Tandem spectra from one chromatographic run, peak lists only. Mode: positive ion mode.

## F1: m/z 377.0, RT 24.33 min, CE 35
308.0;307 309.0;1000

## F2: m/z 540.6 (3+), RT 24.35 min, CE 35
293.3;193 309.4;90 327.2;306 408.4;524 442.1;141 443.5;191 451.2;90 456.4;127 469.1;84 481.1;323 498.0;266 505.5;266 511.5;310 512.2;722 522.1;381 522.8;239 611.4;235 736.4;1000

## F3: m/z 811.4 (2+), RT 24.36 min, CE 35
666.1;121 679.9;244 680.6;421 722.7;124 723.4;41 736.7;1000 737.6;238 788.2;176 789.0;58 793.7;65 801.7;50 994.4;43 1065.5;63 1066.5;55 1164.5;129 1165.6;128 1221.5;62 1222.6;53

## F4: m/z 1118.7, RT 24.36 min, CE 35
667.6;968 908.5;333 975.6;1000 1082.6;404 1100.2;250

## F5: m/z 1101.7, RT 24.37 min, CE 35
339.1;38 391.2;33 485.3;161 486.3;76 504.2;51 598.4;32 607.3;69 632.4;29 647.3;254 665.3;1000 745.5;45 891.5;57 892.4;60 970.5;54 988.4;32 1043.4;200 1073.5;31 1083.6;282

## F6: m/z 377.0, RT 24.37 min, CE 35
308.0;328 309.0;1000

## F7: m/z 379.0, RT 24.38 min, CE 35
310.1;428 311.0;1000

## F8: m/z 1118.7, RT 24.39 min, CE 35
638.0;51 647.1;60 732.3;172 847.0;77 901.6;137 927.1;63 1052.9;52 1100.7;74 1103.8;1000

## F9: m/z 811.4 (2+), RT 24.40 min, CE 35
665.8;65 666.4;123 680.1;688 681.0;131 722.7;185 736.3;604 737.0;1000 738.0;61 787.8;118 788.6;173 794.2;69 801.8;76 1065.5;89 1066.6;69 1164.5;186 1165.6;165 1221.6;83 1222.5;74

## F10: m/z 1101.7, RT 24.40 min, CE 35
339.2;56 391.4;32 485.3;215 486.3;83 504.1;28 514.3;40 536.3;29 607.2;84 632.3;34 647.2;286 665.3;1000 745.4;37 891.6;67 892.5;44 970.5;69 988.4;27 1043.4;242 1083.6;341

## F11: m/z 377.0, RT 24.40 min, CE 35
308.1;378 309.0;1000

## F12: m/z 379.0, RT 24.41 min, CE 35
310.0;308 311.0;1000

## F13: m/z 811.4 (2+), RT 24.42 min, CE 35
666.1;123 680.1;484 681.1;82 722.7;112 736.6;1000 737.5;140 787.8;66 788.6;129 793.2;57 794.2;45 801.8;66 994.5;35 1065.5;64 1066.5;40 1164.6;162 1165.6;129 1221.6;74 1222.7;51

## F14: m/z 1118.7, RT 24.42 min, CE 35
500.4;157 668.4;115 986.6;773 1008.3;388 1033.8;1000

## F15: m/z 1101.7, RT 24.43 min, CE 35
339.2;44 372.2;26 391.4;38 485.3;189 486.3;73 504.3;50 514.2;33 607.3;95 632.4;31 647.4;292 665.3;1000 745.3;26 891.4;92 892.4;51 970.6;51 1043.0;35 1043.6;124 1083.7;303

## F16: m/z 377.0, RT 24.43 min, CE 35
308.0;294 309.0;1000

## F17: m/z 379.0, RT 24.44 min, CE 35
310.0;311 311.0;1000

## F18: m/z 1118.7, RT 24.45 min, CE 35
520.5;1000

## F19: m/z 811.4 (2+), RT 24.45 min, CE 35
666.2;113 666.9;40 679.8;155 680.5;466 722.8;151 728.0;49 736.7;1000 737.5;221 788.2;174 789.0;107 793.5;107 801.8;40 1065.5;40 1066.5;74 1164.6;117 1165.6;169 1166.6;37 1222.6;70

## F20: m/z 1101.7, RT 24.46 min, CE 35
339.2;55 391.2;39 485.3;226 486.2;118 504.3;38 514.1;31 598.3;34 607.3;93 632.4;32 647.3;304 665.3;1000 891.4;64 892.3;93 970.5;53 988.5;56 1043.3;165 1073.5;40 1083.6;344

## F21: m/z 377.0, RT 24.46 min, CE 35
307.9;308 308.9;1000

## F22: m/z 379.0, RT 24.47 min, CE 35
310.0;315 311.0;1000

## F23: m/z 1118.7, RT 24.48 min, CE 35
500.4;195 763.9;152 972.8;1000 1100.7;854 1102.0;229

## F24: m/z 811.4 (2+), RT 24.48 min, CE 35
665.8;78 666.6;69 680.1;497 681.1;82 722.8;128 736.6;1000 737.5;220 787.8;71 788.6;150 793.1;82 793.9;76 801.8;64 1065.4;84 1066.5;59 1164.6;153 1165.6;152 1221.5;47 1222.6;43

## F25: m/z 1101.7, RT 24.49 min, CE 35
339.3;54 485.3;202 486.2;89 504.2;36 514.3;29 598.3;30 607.3;118 647.3;335 664.7;67 665.4;1000 745.2;56 891.4;72 892.4;67 970.5;61 988.2;51 1043.3;206 1073.7;26 1083.7;343

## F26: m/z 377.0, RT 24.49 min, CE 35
308.0;313 309.0;1000

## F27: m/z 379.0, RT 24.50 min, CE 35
309.9;250 310.9;1000

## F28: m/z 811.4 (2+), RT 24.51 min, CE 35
666.0;105 679.8;222 680.5;334 722.6;137 723.4;40 736.6;1000 737.4;164 788.1;160 789.0;52 793.3;82 801.6;47 994.4;44 1065.5;83 1066.5;49 1164.5;173 1165.6;115 1221.5;64 1222.6;58

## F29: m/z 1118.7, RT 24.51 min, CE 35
878.4;1000

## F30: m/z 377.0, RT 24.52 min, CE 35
307.9;320 309.0;1000

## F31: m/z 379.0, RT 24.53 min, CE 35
310.1;411 311.0;1000

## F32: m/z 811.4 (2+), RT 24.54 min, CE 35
666.3;135 680.2;522 681.0;118 723.0;150 728.0;72 736.7;1000 737.5;244 788.4;193 789.0;81 793.3;58 794.0;70 801.9;48 1065.5;60 1066.5;59 1164.6;114 1165.6;181 1166.7;57 1222.6;75

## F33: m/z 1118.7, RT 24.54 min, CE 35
532.1;212 701.2;419 1002.8;1000 1010.6;288 1082.1;427 1101.9;147

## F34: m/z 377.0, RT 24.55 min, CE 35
308.0;305 309.0;1000

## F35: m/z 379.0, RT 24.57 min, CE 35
310.0;333 311.0;1000

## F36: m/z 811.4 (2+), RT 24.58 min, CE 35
665.8;46 666.5;106 680.1;509 681.0;93 722.7;137 727.8;45 736.6;1000 737.5;198 788.2;163 789.0;60 793.6;76 994.5;45 1065.4;82 1066.4;57 1164.5;155 1165.5;113 1221.5;53 1222.5;61

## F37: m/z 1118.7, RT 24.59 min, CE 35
655.3;823 666.5;279 962.9;1000 1016.2;380 1046.9;157

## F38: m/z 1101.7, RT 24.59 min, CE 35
339.3;44 372.2;24 485.3;137 486.2;94 504.3;34 514.1;27 607.4;72 616.4;27 632.0;25 632.6;27 647.4;260 665.2;1000 891.4;88 892.5;64 988.4;64 1043.5;191 1073.5;27 1083.6;270

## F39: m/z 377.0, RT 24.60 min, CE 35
308.0;343 309.0;1000

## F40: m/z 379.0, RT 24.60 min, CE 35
310.1;399 311.0;1000

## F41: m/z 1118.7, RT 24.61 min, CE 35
641.4;114 763.4;64 774.6;198 821.9;781 849.4;287 925.1;215 1070.1;1000 1100.6;173

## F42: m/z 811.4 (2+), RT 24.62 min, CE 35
666.1;156 679.8;190 680.5;320 722.6;124 727.6;50 736.6;1000 737.5;217 788.6;263 793.7;83 801.9;70 994.5;38 1065.5;52 1066.5;54 1164.6;167 1165.5;130 1166.7;32 1221.6;67 1222.6;72

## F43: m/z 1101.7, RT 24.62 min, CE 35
339.3;63 391.3;27 485.3;206 486.2;83 504.3;41 598.4;29 607.3;97 632.3;30 647.3;373 664.8;69 665.4;1000 745.4;23 891.4;73 892.4;48 970.5;47 988.3;24 1043.5;190 1083.6;294

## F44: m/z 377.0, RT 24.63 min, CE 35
308.1;408 309.0;1000

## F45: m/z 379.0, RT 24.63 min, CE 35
310.1;447 310.9;1000

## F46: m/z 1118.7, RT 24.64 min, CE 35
381.2;181 387.5;105 693.2;162 717.5;349 745.1;1000 795.5;216 909.8;72 979.4;91 1080.5;920

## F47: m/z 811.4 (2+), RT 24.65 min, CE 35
666.1;121 680.1;473 681.0;76 722.6;123 727.8;47 736.6;1000 737.5;186 788.1;183 789.1;54 793.3;82 801.7;45 994.4;37 1065.5;78 1066.6;51 1164.5;162 1165.6;92 1221.5;60 1222.5;40

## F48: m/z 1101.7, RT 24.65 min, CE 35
339.2;62 372.2;33 485.3;160 486.2;88 504.3;54 598.3;31 607.3;73 632.3;41 647.4;238 665.3;1000 745.4;32 891.5;83 892.5;47 970.5;31 988.5;41 1043.3;177 1083.1;33 1083.7;243

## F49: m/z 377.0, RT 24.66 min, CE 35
307.9;327 309.0;1000

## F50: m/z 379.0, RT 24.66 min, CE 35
310.0;286 311.0;1000

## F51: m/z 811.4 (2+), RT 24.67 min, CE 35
666.1;119 679.8;250 680.5;306 722.7;133 727.6;39 736.6;1000 737.5;154 788.1;205 788.9;42 793.6;70 801.8;47 994.4;40 1065.5;70 1164.6;161 1165.6;100 1166.6;42 1221.6;78 1222.7;49

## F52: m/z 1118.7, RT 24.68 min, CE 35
667.5;284 835.4;544 889.2;1000 956.5;110 963.0;192 963.7;110 1008.3;957 1051.7;146 1088.6;133

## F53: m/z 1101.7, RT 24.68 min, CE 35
339.2;65 391.2;39 485.2;214 486.3;70 504.2;54 598.5;36 607.3;130 647.3;347 664.7;56 665.3;1000 745.4;42 778.4;32 891.3;60 892.2;72 970.5;87 988.5;37 1043.4;237 1083.6;323

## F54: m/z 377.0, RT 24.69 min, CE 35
308.1;428 309.0;1000

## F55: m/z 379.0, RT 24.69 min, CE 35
310.0;308 310.9;1000

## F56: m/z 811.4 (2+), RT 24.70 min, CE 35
665.8;61 666.5;91 680.2;579 681.0;142 722.7;141 736.7;1000 737.6;253 787.8;63 788.6;216 793.2;62 794.0;49 995.4;45 1065.5;70 1066.6;55 1164.6;127 1165.5;132 1221.7;43 1222.6;71

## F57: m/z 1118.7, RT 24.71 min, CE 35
570.4;745 891.6;176 1031.1;413 1037.0;1000 1058.1;333

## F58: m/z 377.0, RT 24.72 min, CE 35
308.1;419 309.0;1000

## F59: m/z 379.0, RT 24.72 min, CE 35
309.9;319 311.0;1000

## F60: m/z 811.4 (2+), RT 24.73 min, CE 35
666.1;121 680.1;475 680.9;98 722.7;108 736.7;1000 737.5;228 788.2;196 789.0;43 793.2;69 794.0;49 801.4;31 994.4;36 1065.5;76 1066.5;59 1164.6;159 1165.6;128 1221.6;63 1222.6;62

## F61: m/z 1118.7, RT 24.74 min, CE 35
1100.8;1000

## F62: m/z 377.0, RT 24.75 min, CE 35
308.0;343 309.0;1000

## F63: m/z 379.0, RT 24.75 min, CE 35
310.0;311 311.0;1000

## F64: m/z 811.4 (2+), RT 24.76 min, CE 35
665.8;96 666.5;110 680.1;802 681.0;125 722.5;124 723.3;84 728.1;74 736.3;760 737.0;1000 788.2;275 789.1;70 793.1;106 801.8;84 1065.5;89 1066.5;77 1164.5;256 1165.5;190 1221.5;80

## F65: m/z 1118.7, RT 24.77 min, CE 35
780.9;221 795.2;165 810.6;1000

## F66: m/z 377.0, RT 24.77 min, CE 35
308.0;276 309.0;1000

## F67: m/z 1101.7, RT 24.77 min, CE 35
339.3;38 357.2;29 372.3;29 485.2;173 486.3;97 504.3;47 536.3;31 607.3;98 632.4;40 647.3;309 665.3;1000 745.3;24 891.4;73 892.3;48 970.5;57 988.4;33 1043.4;163 1083.6;302

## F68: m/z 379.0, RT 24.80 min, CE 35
310.0;317 311.0;1000

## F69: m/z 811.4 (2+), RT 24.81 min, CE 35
665.8;65 666.5;112 680.2;667 681.1;101 722.7;182 736.3;625 737.0;1000 788.1;253 788.9;56 794.1;51 801.8;87 994.4;51 1065.6;93 1066.5;58 1164.6;224 1165.6;139 1221.6;94 1222.6;82

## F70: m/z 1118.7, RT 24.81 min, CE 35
978.2;952 981.2;938 994.7;1000 1096.3;633 1099.7;130

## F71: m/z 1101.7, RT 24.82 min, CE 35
339.2;60 372.2;31 485.3;254 486.2;88 504.4;38 514.4;34 536.2;27 607.3;94 632.2;28 647.4;299 665.2;1000 891.6;73 892.5;36 970.5;86 988.5;48 1043.5;217 1073.6;39 1083.5;369

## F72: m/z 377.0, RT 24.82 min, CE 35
308.0;326 309.0;1000

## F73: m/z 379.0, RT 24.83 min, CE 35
310.0;321 311.0;1000

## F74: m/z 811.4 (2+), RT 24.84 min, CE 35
665.7;55 666.5;95 679.8;218 680.4;384 722.7;127 727.6;54 736.6;1000 737.5;268 788.1;163 788.9;77 793.5;106 801.7;68 1065.5;61 1066.5;61 1164.5;162 1165.5;137 1221.6;55 1222.5;67

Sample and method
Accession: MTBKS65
